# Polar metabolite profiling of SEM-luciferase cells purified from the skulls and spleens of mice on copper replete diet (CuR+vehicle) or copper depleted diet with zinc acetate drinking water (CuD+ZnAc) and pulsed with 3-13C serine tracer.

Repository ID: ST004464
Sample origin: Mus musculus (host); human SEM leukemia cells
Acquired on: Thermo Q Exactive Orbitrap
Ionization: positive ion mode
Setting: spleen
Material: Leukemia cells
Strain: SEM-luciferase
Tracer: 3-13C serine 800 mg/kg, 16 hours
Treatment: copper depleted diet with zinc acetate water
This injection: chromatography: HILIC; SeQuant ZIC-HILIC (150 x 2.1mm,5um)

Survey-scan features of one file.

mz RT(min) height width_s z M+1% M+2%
422.954 2.86 3.0e5 7 - - -
422.298 2.86 2.7e5 19 - - -
192.086 2.86 2.6e5 6 - - -
450.325 2.86 2.2e5 6 - - -
250.087 2.88 3.5e5 7 - - -
160.133 2.88 3.4e5 14 - - -
244.148 2.88 2.3e5 22 - - -
445.901 2.88 2.2e5 21 - - -
445.978 2.90 8.7e5 31 - - -
486.975 2.90 6.0e5 19 - - -
523.921 2.90 4.6e5 14 - - -
252.072 2.90 2.9e5 17 - - -
815.663 2.90 2.9e5 32 - - -
446.003 2.90 2.4e5 33 - - -
370.312 2.90 2.4e5 18 - - -
445.704 2.90 2.0e5 9 - - -
254.205 2.90 1.8e5 23 - - -
193.001 2.91 2.2e5 18 - - -
202.179 2.93 1.1e6 16 - - -
73.076 2.93 1.0e6 5 - - -
565.328 2.93 3.5e5 10 - - -
428.925 2.93 3.4e5 29 - - -
264.071 2.93 2.8e5 10 - - -
852.860 2.93 2.7e5 10 - - -
723.480 2.93 2.7e5 21 - - -
561.297 2.93 2.6e5 9 - - -
836.514 2.93 2.6e5 17 - - -
736.399 2.93 2.4e5 7 - - -
247.160 2.93 2.1e5 11 - - -
450.941 2.93 2.0e5 10 - - -
90.055 2.93 2.0e5 11 - - -
158.117 2.93 1.9e5 17 - - -
147.076 2.95 3.7e5 14 - - -
139.050 2.95 3.3e5 23 - - -
231.079 2.95 2.6e5 14 - - -
261.123 2.95 2.4e5 37 - - -
309.215 2.95 2.2e5 18 - - -
122.071 2.97 1.1e6 5 - - -
121.039 2.97 3.6e5 21 - - -
190.107 2.97 3.3e5 30 - - -
